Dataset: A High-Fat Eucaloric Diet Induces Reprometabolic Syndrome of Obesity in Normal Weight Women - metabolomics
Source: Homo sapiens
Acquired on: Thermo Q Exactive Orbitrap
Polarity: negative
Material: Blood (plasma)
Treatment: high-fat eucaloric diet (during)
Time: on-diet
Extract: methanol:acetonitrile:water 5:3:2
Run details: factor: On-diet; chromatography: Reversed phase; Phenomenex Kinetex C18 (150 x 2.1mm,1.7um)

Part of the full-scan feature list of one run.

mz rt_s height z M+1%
185.065 211 1.2e5 - -
262.085 211 1.5e5 - -
309.122 211 9.0e4 - -
687.579 211 8.9e4 - -
147.055 211 8.1e4 - -
133.027 211 9.5e4 - -
141.016 211 8.5e4 - -
83.026 211 8.4e4 - -
185.046 212 3.2e5 - -
212.057 212 3.1e5 - -
114.008 212 3.1e5 - -
123.038 212 2.4e5 - -
225.053 212 2.0e5 - -
128.011 212 1.7e5 - -
197.046 212 1.6e5 - -
211.037 212 1.5e5 - -
174.030 212 1.5e5 - -
166.015 212 1.4e5 - -
224.057 212 1.3e5 - -
145.027 212 1.1e5 - -
223.037 212 9.8e4 - -
222.053 212 9.8e4 - -
228.052 212 9.7e4 - -
252.064 212 9.6e4 - -
196.026 212 9.3e4 - -
215.032 212 8.7e4 - -
128.034 212 8.2e4 - -
248.069 212 7.9e4 - -
162.086 212 6.9e4 - -
203.104 213 1.1e5 - -
106.028 213 1.0e5 - -
344.138 213 9.1e4 - -
77.013 213 1.6e5 - -
105.019 213 1.5e5 - -
240.089 213 7.8e4 - -
199.098 214 9.8e4 - -
236.094 214 8.1e4 - -
294.111 214 7.3e4 - -
141.016 214 8.1e4 - -
189.041 214 2.6e5 - -
152.009 214 1.2e5 - -
193.036 214 1.1e5 - -
192.052 214 1.0e5 - -
92.013 214 1.0e5 - -
191.020 214 8.4e4 - -
160.025 215 3.1e5 - -
185.057 215 3.1e5 - -
167.020 215 2.4e5 - -
202.036 215 2.4e5 - -
204.052 215 2.3e5 - -
187.037 215 1.7e5 - -
201.052 215 1.7e5 - -
216.052 215 1.5e5 - -
229.048 215 1.5e5 - -
180.041 215 1.4e5 - -
240.064 215 1.1e5 - -
181.036 215 1.0e5 - -
243.064 215 9.8e4 - -
173.033 215 9.2e4 - -
217.073 215 7.3e4 - -
82.016 215 2.8e5 - -
98.011 215 2.3e5 - -
79.016 215 2.2e5 - -
123.006 215 1.6e5 - -
99.990 215 1.4e5 - -
106.016 215 1.2e5 - -
137.009 215 1.2e5 - -
83.000 215 1.2e5 - -
137.993 215 1.2e5 - -
105.008 215 1.1e5 - -
280.095 215 1.0e5 - -
125.009 215 8.5e4 - -
148.014 215 3.4e5 - -
135.019 215 3.0e5 - -
121.003 215 3.0e5 - -
132.030 215 3.0e5 - -
162.030 215 2.9e5 - -
161.009 215 2.6e5 - -
129.019 215 1.7e5 - -
128.011 215 1.7e5 - -
129.032 215 1.6e5 - -
137.054 215 8.8e4 - -
245.116 215 7.6e4 - -
177.041 216 3.5e5 - -
176.057 216 3.3e5 - -
144.043 216 2.9e5 - -
146.022 216 2.5e5 - -
215.068 216 2.2e5 - -
72.992 216 2.1e5 - -
199.037 216 2.0e5 - -
160.038 216 1.7e5 - -
171.041 216 1.7e5 - -
169.039 216 1.7e5 - -
235.074 216 1.7e5 - -
210.042 216 1.4e5 - -
214.037 216 1.3e5 - -
94.011 216 1.2e5 - -
228.052 216 1.1e5 - -
254.080 216 1.1e5 - -
133.027 216 1.1e5 - -
136.998 216 1.0e5 - -
105.027 216 9.7e4 - -
222.053 216 8.8e4 - -
248.069 216 8.5e4 - -
236.094 216 8.6e4 - -
181.051 216 2.7e5 - -
208.062 216 2.0e5 - -
206.068 216 9.8e4 - -
174.049 216 8.8e4 - -
201.097 216 8.5e4 - -
162.086 216 8.0e4 - -
215.093 216 7.9e4 - -
262.988 217 1.2e5 - -
117.931 217 1.2e5 - -
320.138 217 1.0e5 - -
263.105 217 9.7e4 - -
114.948 217 9.5e4 - -
214.859 217 8.2e4 - -
182.950 217 2.4e5 - -
203.057 217 1.7e5 - -
201.957 217 1.1e5 - -
318.122 217 9.7e4 - -
189.052 217 8.6e4 - -
240.089 217 8.2e4 - -
199.098 217 9.0e4 - -
174.030 218 1.6e5 - -
124.998 218 1.4e5 - -
117.008 218 1.1e5 - -
238.048 218 7.9e4 - -
116.933 218 2.4e5 - -
121.028 218 1.7e5 - -
534.409 218 1.5e5 - -
738.509 218 1.2e5 - -
137.054 218 1.0e5 - -
344.138 218 9.7e4 - -
87.007 218 8.2e4 - -
153.029 218 7.3e4 - -
250.085 219 2.6e5 - -
205.966 219 2.0e5 - -
224.069 219 1.9e5 - -
135.038 219 1.6e5 - -
140.939 219 1.2e5 - -
155.023 219 1.1e5 - -
145.998 219 1.0e5 - -
162.049 219 9.8e4 - -
238.093 219 8.4e4 - -
210.053 219 8.3e4 - -
248.069 219 7.9e4 - -
280.095 219 7.9e4 - -
125.928 219 7.8e4 - -
238.110 219 7.4e4 - -
227.068 219 2.5e5 - -
159.999 219 2.1e5 - -
206.068 219 7.9e4 - -
106.028 219 1.2e5 - -
174.933 219 1.2e5 - -
96.008 220 3.5e5 - -
130.027 220 3.4e5 - -
91.012 220 1.7e5 - -
137.009 220 1.1e5 - -
100.014 220 1.1e5 - -
147.038 220 8.9e4 - -
148.038 220 7.5e4 - -
132.006 220 1.5e5 - -
179.020 220 1.4e5 - -
104.011 220 1.1e5 - -
159.041 220 8.3e4 - -
215.057 220 8.0e4 - -
149.009 221 2.9e5 - -
148.025 221 2.8e5 - -
148.033 221 2.6e5 - -
109.998 221 2.4e5 - -
96.019 221 2.2e5 - -
126.030 221 2.0e5 - -
139.025 221 2.0e5 - -
140.009 221 1.9e5 - -
75.007 221 1.9e5 - -
176.020 221 1.6e5 - -
188.021 221 1.4e5 - -
99.990 221 1.3e5 - -
139.014 221 1.2e5 - -
237.053 221 9.6e4 - -
132.922 221 2.3e5 - -
84.021 221 1.1e5 - -
319.143 221 9.0e4 - -
212.077 221 7.8e4 - -
101.034 221 6.8e4 - -
252.064 221 8.0e4 - -
167.035 222 3.2e5 - -
144.030 222 3.1e5 - -
209.058 222 3.1e5 - -
184.026 222 2.7e5 - -
183.030 222 2.7e5 - -
166.015 222 2.5e5 - -
140.024 222 2.4e5 - -
183.042 222 2.4e5 - -
195.042 222 2.3e5 - -
160.014 222 2.3e5 - -
158.010 222 2.2e5 - -
194.046 222 2.2e5 - -
